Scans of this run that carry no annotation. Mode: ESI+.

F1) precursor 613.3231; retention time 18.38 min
57.0707 999
223.1082 150
307.1656 623
308.1689 50
360.1908 36

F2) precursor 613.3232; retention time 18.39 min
57.0707 999
223.1082 165
307.1656 627
308.1689 32
360.1917 42

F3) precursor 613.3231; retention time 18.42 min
57.0707 999
223.1079 153
307.1657 580
308.1689 51
360.1931 40

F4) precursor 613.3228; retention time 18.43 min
57.0707 999
223.1082 152
307.1656 614
308.1688 38
360.1924 53

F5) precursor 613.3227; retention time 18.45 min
57.0707 999
223.1082 143
307.1655 638
308.1690 49
360.1921 65

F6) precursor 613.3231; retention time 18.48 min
57.0707 999
223.1082 140
307.1658 604
308.1691 52
360.1925 112

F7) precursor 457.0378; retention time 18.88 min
178.0325 31
194.0273 181
195.0352 336
196.0429 252
197.0507 180
229.0228 999
230.0257 44

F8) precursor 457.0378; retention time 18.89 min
194.0273 175
195.0352 322
196.0429 258
197.0509 197
229.0228 999
230.0261 51

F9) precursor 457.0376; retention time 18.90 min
178.0324 33
194.0274 166
195.0352 283
196.0431 239
197.0509 159
229.0229 999
230.0258 42

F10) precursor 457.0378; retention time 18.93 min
172.1156 31
178.0319 35
194.0273 173
195.0351 315
196.0429 239
197.0508 173
229.0228 999
230.0253 50

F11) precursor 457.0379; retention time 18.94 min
172.1156 31
194.0274 175
195.0352 319
196.0429 245
197.0509 162
229.0229 999
230.0255 38

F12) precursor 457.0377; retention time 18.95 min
194.0274 173
195.0352 331
196.0430 253
197.0508 188
229.0229 999
230.0257 49

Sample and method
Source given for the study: environmental samples
Sample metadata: method: hydroxyl derivatization
Title: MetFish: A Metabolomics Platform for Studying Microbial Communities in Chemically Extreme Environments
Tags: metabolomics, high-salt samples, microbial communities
